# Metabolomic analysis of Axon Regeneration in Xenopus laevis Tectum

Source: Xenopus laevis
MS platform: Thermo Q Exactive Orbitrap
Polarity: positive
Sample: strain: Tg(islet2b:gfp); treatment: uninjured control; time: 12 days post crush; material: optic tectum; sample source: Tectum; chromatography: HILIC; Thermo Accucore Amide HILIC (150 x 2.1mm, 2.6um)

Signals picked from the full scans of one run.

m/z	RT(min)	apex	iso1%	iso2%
452.320	2.23	1.3e5	-	-
217.077	2.23	1.3e5	-	-
508.580	2.23	1.2e5	-	-
380.336	2.23	1.2e5	-	-
278.232	2.23	1.2e5	-	-
322.294	2.23	1.2e5	-	-
390.239	2.23	1.2e5	-	-
408.367	2.23	1.1e5	-	-
415.150	2.23	1.1e5	-	-
410.346	2.23	1.1e5	-	-
224.185	2.23	1.1e5	-	-
495.089	2.23	1.0e5	-	-
171.149	2.23	9.3e4	-	-
75.094	2.23	9.1e4	-	-
692.404	2.23	9.1e4	-	-
258.306	2.23	9.1e4	-	-
366.320	2.23	9.1e4	-	-
789.355	2.23	8.9e4	-	-
316.196	2.23	8.5e4	-	-
84.058	2.30	7.3e5	4	-
102.128	2.35	5.1e5	-	-
124.076	2.35	8.5e4	-	-
122.081	2.38	1.8e5	-	-
119.085	2.40	1.3e5	-	-
106.086	2.47	2.5e5	-	-
138.122	2.49	3.9e5	-	-
86.024	2.49	9.2e4	-	-
432.279	2.54	1.1e6	21	-
180.058	2.54	1.0e6	-	-
740.461	2.54	9.5e5	38	8
476.305	2.54	9.3e5	21	-
69.045	2.54	8.9e5	-	-
198.097	2.54	8.3e5	-	-
133.076	2.54	8.3e5	-	-
368.424	2.54	7.8e5	26	-
520.331	2.54	7.4e5	24	-
608.383	2.54	7.0e5	-	-
564.357	2.54	6.8e5	25	-
460.268	2.54	5.7e5	32	-
388.392	2.54	5.4e5	25	-
488.356	2.54	5.3e5	34	-
300.289	2.54	5.1e5	-	-
251.184	2.54	4.9e5	14	-
354.408	2.54	4.9e5	-	-
282.315	2.54	4.9e5	15	-
88.112	2.54	4.8e5	-	-
522.318	2.54	4.4e5	29	-
318.278	2.54	4.2e5	-	-
566.343	2.54	4.1e5	29	36
444.330	2.54	3.7e5	-	-
328.232	2.54	3.6e5	-	-
697.439	2.54	3.4e5	-	-
462.348	2.54	3.3e5	40	31
220.090	2.54	3.1e5	-	-
478.291	2.54	3.1e5	-	-
119.085	2.54	3.1e5	-	-
263.088	2.54	3.0e5	-	-
305.156	2.54	2.9e5	-	-
599.388	2.54	2.6e5	28	-
277.077	2.54	2.6e5	-	-
345.230	2.54	2.6e5	-	-
342.335	2.54	2.4e5	-	-
330.314	2.54	2.4e5	-	-
421.316	2.54	2.4e5	-	-
432.237	2.54	2.3e5	-	-
167.154	2.54	2.2e5	-	-
368.351	2.54	2.2e5	33	-
217.104	2.54	2.2e5	-	-
409.182	2.54	2.0e5	-	-
179.063	2.54	1.9e5	-	-
708.509	2.54	1.8e5	38	-
349.182	2.54	1.8e5	-	-
533.386	2.54	1.7e5	-	-
434.265	2.54	1.7e5	-	-
365.156	2.54	1.7e5	-	-
388.320	2.54	1.6e5	-	-
393.284	2.54	1.6e5	-	-
166.072	2.54	1.5e5	-	-
372.258	2.54	1.5e5	-	-
336.273	2.54	1.4e5	-	-
453.208	2.54	1.4e5	-	-
241.183	2.54	1.4e5	-	-
483.164	2.54	1.4e5	-	-
273.166	2.54	1.3e5	-	-
277.113	2.54	1.3e5	-	-
203.175	2.54	1.3e5	-	-
322.134	2.54	1.3e5	-	-
665.464	2.54	1.3e5	-	-
387.086	2.54	1.3e5	-	-
399.249	2.54	1.3e5	-	-
302.283	2.54	1.2e5	-	-
438.377	2.54	1.2e5	-	-
430.242	2.54	1.2e5	-	-
380.336	2.54	1.2e5	-	-
612.367	2.54	1.1e5	-	-
291.215	2.54	1.1e5	-	-
286.292	2.54	1.1e5	-	-
497.234	2.54	1.1e5	-	-
742.447	2.54	1.1e5	-	-
111.055	2.54	1.0e5	-	-
444.307	2.54	1.0e5	-	-
326.216	2.54	1.0e5	-	-
277.104	2.54	1.0e5	-	-
299.120	2.54	1.0e5	-	-
440.266	2.54	9.8e4	-	-
331.318	2.54	9.7e4	-	-
178.122	2.54	9.4e4	-	-
219.094	2.54	9.2e4	-	-
362.246	2.54	8.9e4	-	-
321.292	2.54	8.5e4	-	-
348.325	2.56	1.0e6	26	-
374.340	2.56	9.7e5	30	-
784.487	2.56	9.7e5	36	9
298.346	2.56	9.1e5	18	-
228.268	2.56	7.4e5	21	-
326.377	2.56	5.3e5	-	-
576.409	2.56	5.2e5	27	-
312.361	2.56	4.9e5	26	-
340.393	2.56	4.3e5	28	-
270.314	2.56	4.2e5	20	-
336.236	2.56	4.1e5	-	-
233.200	2.56	4.0e5	-	-
620.435	2.56	3.5e5	47	-
376.356	2.56	3.2e5	37	-
366.291	2.56	3.1e5	34	29
91.054	2.56	3.0e5	-	-
79.990	2.56	3.0e5	-	-
353.144	2.56	2.7e5	-	-
320.294	2.56	2.2e5	-	-
261.130	2.56	2.1e5	-	-
400.304	2.56	2.1e5	28	-
401.261	2.56	2.0e5	52	-
270.278	2.56	1.9e5	-	-
338.260	2.56	1.9e5	-	-
244.190	2.56	1.6e5	-	-
207.075	2.56	1.5e5	-	-
296.294	2.56	1.4e5	-	-
374.261	2.56	1.4e5	-	-
752.513	2.56	1.3e5	-	-
126.110	2.56	1.1e5	-	-
541.260	2.56	9.9e4	-	-
71.082	2.56	9.6e4	-	-
482.403	2.56	9.5e4	-	-
576.431	2.56	8.5e4	-	-
457.292	2.56	8.3e4	-	-
136.050	2.58	4.0e5	-	-
242.283	2.58	2.2e5	-	-
330.199	2.58	1.5e5	-	-
332.340	2.58	1.4e5	-	-
312.216	2.58	1.2e5	-	-
480.288	2.58	1.1e5	-	-
414.335	2.58	1.0e5	-	-
332.270	2.58	9.8e4	-	-
416.284	2.58	8.6e4	-	-
106.053	2.58	8.5e4	-	-
272.099	2.59	6.1e5	-	-
320.288	2.59	4.5e5	-	-
206.102	2.59	1.9e5	-	-
864.550	2.59	1.5e5	-	-
340.320	2.59	1.4e5	-	-
159.112	2.59	1.4e5	-	-
168.123	2.59	1.3e5	-	-
92.946	2.59	1.3e5	-	-
134.081	2.59	1.1e5	-	-
167.092	2.59	1.1e5	-	-
355.411	2.59	1.1e5	-	-
190.107	2.59	1.0e5	-	-
301.292	2.59	9.7e4	-	-
176.091	2.59	9.5e4	-	-
220.205	2.61	1.1e5	-	-
152.081	2.65	4.2e5	-	-
82.042	2.65	1.2e5	-	-
839.539	2.70	5.0e5	20	-
284.323	2.70	2.8e5	-	-
272.294	2.70	1.3e5	-	-
195.098	2.70	1.2e5	-	-
91.113	2.73	5.7e5	-	-
120.056	2.73	3.4e5	-	-
94.053	2.73	1.2e5	-	-
83.068	2.77	1.7e5	-	-
155.069	2.77	1.1e5	-	-
108.068	2.77	9.8e4	-	-
284.169	2.77	8.8e4	-	-
774.541	2.79	1.2e6	50	-
838.535	2.79	8.6e5	-	-
750.541	2.79	8.6e5	42	19
156.138	2.79	7.3e5	-	-
748.525	2.79	7.2e5	46	-
84.058	2.79	7.0e5	-	-
828.514	2.79	6.3e5	39	-
812.520	2.79	6.2e5	65	24
138.042	2.79	5.0e5	-	-
554.286	2.79	4.6e5	-	-
273.083	2.79	4.3e5	-	-
423.274	2.79	3.7e5	35	-
810.504	2.79	3.6e5	59	-
159.027	2.79	3.4e5	-	-
252.143	2.79	2.7e5	-	-
148.096	2.79	2.6e5	-	-
284.338	2.79	2.5e5	-	-
390.335	2.79	2.4e5	-	-
388.240	2.79	2.4e5	-	-
360.288	2.79	2.4e5	-	-
193.133	2.79	2.4e5	-	-
330.314	2.79	2.1e5	-	-
200.054	2.79	2.0e5	-	-
375.344	2.79	1.7e5	-	-
305.156	2.79	1.6e5	-	-
528.270	2.79	1.5e5	-	-
200.237	2.79	1.4e5	-	-
315.308	2.79	1.3e5	-	-
214.252	2.79	1.2e5	-	-
183.100	2.79	1.2e5	-	-
722.509	2.79	1.1e5	31	-
363.307	2.79	1.0e5	-	-
96.056	2.80	3.0e5	-	-
288.289	2.80	2.8e5	-	-
724.526	2.80	1.0e5	-	-
701.529	2.80	8.9e4	-	-
793.555	2.82	4.4e5	-	-
776.557	2.82	3.5e5	-	-
791.539	2.82	3.4e5	-	-
738.505	2.82	2.7e5	-	-
762.505	2.82	2.1e5	-	-
67.030	2.82	1.4e5	-	-
83.056	2.84	2.6e5	-	-
137.044	2.84	2.1e5	-	-
814.536	2.84	1.1e5	75	-
83.057	2.86	2.7e5	-	-
792.552	2.87	9.9e5	-	-
132.102	2.87	7.5e5	-	-
790.536	2.87	6.6e5	-	-
118.086	2.87	5.4e5	-	-
282.315	2.87	4.7e5	-	-
362.304	2.87	4.5e5	-	-
766.537	2.87	4.5e5	52	-
312.289	2.87	3.3e5	-	-
175.001	2.87	2.8e5	-	-
296.294	2.87	2.4e5	-	-
700.525	2.87	2.1e5	-	-
777.560	2.87	2.0e5	-	-
873.543	2.87	1.9e5	-	-
728.557	2.87	1.8e5	-	-
137.065	2.87	1.8e5	-	-
261.130	2.87	1.5e5	-	-
217.104	2.87	1.5e5	-	-
788.520	2.87	1.4e5	57	-
119.118	2.87	1.2e5	-	-
365.156	2.87	1.2e5	-	-
160.133	2.87	1.1e5	-	-
763.508	2.87	9.9e4	-	-
741.524	2.87	9.4e4	-	-
144.138	2.87	8.7e4	-	-
453.208	2.87	8.3e4	-	-
124.082	2.89	4.6e5	-	-
100.039	2.89	2.6e5	-	-
134.081	2.89	8.9e4	-	-
88.112	2.93	5.1e5	-	-
105.110	2.93	4.6e5	-	-
286.309	2.93	4.4e5	23	-
872.539	2.93	4.0e5	-	-
740.521	2.93	1.7e5	-	-
729.560	2.93	1.2e5	-	-
314.340	2.93	1.1e5	-	-
555.289	2.93	1.1e5	-	-
351.200	2.93	9.9e4	-	-
765.523	2.94	5.6e5	-	-
768.552	2.94	2.9e5	60	-
739.508	2.94	1.5e5	-	-
794.557	2.94	1.3e5	-	-
139.069	3.00	1.1e5	-	-
752.557	3.00	9.2e4	-	-
99.055	3.00	8.7e4	-	-
445.287	3.03	3.3e5	43	-
124.087	3.03	2.5e5	-	-
250.104	3.03	2.1e5	-	-
452.266	3.05	1.6e5	-	-
113.071	3.05	8.5e4	-	-
86.951	3.12	1.1e5	-	-
878.566	3.15	1.2e6	54	18
272.185	3.15	1.2e6	16	-
854.567	3.15	8.9e5	51	16
299.305	3.15	7.2e5	20	-
271.273	3.15	7.1e5	18	-
314.304	3.15	5.5e5	-	-
299.313	3.15	5.4e5	-	-
489.313	3.15	5.4e5	45	-
313.320	3.15	5.3e5	20	-
233.200	3.15	5.0e5	-	-
258.278	3.15	5.0e5	18	-
285.289	3.15	4.5e5	-	-
511.326	3.15	4.5e5	49	-
228.231	3.15	4.0e5	16	-
166.072	3.15	4.0e5	-	-
467.300	3.15	4.0e5	51	-
960.592	3.15	3.9e5	52	17
916.566	3.15	3.6e5	49	-
301.328	3.15	3.6e5	-	-
236.150	3.15	3.5e5	-	-
230.247	3.15	3.0e5	-	-
282.315	3.15	2.7e5	-	-
319.294	3.15	2.5e5	-	-
378.197	3.15	2.2e5	-	-
270.278	3.15	1.9e5	-	-
316.320	3.15	1.8e5	-	-
346.221	3.15	1.7e5	-	-
158.154	3.15	1.6e5	-	-
334.286	3.15	1.6e5	-	-
353.144	3.15	1.5e5	-	-
184.171	3.15	1.5e5	-	-
263.088	3.15	1.4e5	-	-
101.107	3.15	1.4e5	-	-
188.164	3.15	1.2e5	-	-
360.237	3.15	1.2e5	-	-
244.226	3.15	1.1e5	-	-
369.383	3.15	1.1e5	-	-
91.054	3.15	9.7e4	-	-
852.551	3.17	4.9e5	59	-
243.148	3.17	3.6e5	-	-
530.286	3.17	2.2e5	30	-
828.551	3.17	1.4e5	-	-
86.951	3.24	1.3e5	-	-
154.072	3.26	1.0e6	-	-
83.056	3.26	2.0e5	-	-
791.575	3.27	1.9e5	-	-
831.570	3.27	1.5e5	-	-
86.838	3.27	9.3e4	-	-
81.394	3.29	7.8e5	-	-
84.508	3.31	5.1e5	-	-
92.508	3.31	1.1e5	-	-
89.841	3.31	1.1e5	-	-
806.606	3.31	1.0e5	-	-
792.588	3.33	7.8e5	-	-
818.603	3.33	6.6e5	59	-
784.572	3.33	4.5e5	-	-
790.572	3.33	3.6e5	-	-
80.050	3.33	3.2e5	-	-
735.558	3.33	2.2e5	-	-
83.056	3.33	2.2e5	-	-
89.617	3.33	2.0e5	-	-
765.560	3.33	9.0e4	-	-
816.587	3.33	8.6e4	-	-
89.394	3.33	8.4e4	-	-
81.394	3.40	1.0e6	-	-
84.508	3.40	7.0e5	-	-
81.393	3.40	2.9e5	-	-
728.520	3.40	1.1e5	-	-
199.001	3.43	9.7e4	-	-
718.572	3.45	1.1e6	44	8
734.568	3.45	1.1e6	-	-
704.520	3.45	9.9e5	43	-
599.378	3.45	9.5e5	58	-
706.536	3.45	9.2e5	38	8
778.536	3.45	8.7e5	51	-
577.365	3.45	8.3e5	61	-
735.572	3.45	8.3e5	27	-
810.599	3.45	8.0e5	64	12
716.556	3.45	6.4e5	39	-
89.618	3.45	6.4e5	-	-
81.505	3.45	5.7e5	-	-
756.552	3.45	5.5e5	51	-
794.604	3.45	5.1e5	55	13
793.591	3.45	4.6e5	-	-
788.615	3.45	4.3e5	55	12
533.339	3.45	4.2e5	54	-
84.620	3.45	4.1e5	-	-
650.437	3.45	3.3e5	48	-
89.729	3.45	3.0e5	-	-
84.284	3.45	2.9e5	-	-
432.279	3.45	2.9e5	-	-
754.536	3.45	2.8e5	58	-
830.567	3.45	2.6e5	-	-
86.727	3.45	2.4e5	-	-
86.951	3.45	2.3e5	-	-
508.302	3.45	2.3e5	28	-
229.133	3.45	2.2e5	-	-
766.573	3.45	2.2e5	59	-
836.603	3.45	2.0e5	-	-
142.159	3.45	1.8e5	-	-
764.556	3.45	1.8e5	-	-
620.390	3.45	1.7e5	-	-
209.164	3.45	1.7e5	-	-
81.504	3.45	1.7e5	-	-
744.552	3.45	1.6e5	40	-
718.537	3.45	1.5e5	39	-
578.904	3.45	1.4e5	-	-
81.170	3.45	1.3e5	-	-
660.421	3.45	1.3e5	-	-
186.148	3.45	1.3e5	-	-
564.888	3.45	1.2e5	-	-
343.294	3.45	1.2e5	-	-
84.396	3.45	1.2e5	-	-
89.841	3.45	1.2e5	-	-
81.617	3.45	1.2e5	-	-
84.619	3.45	1.1e5	-	-
480.270	3.45	1.1e5	-	-
772.582	3.45	1.1e5	-	-
740.484	3.45	1.1e5	-	-
648.421	3.45	1.0e5	-	-
89.728	3.45	8.8e4	-	-
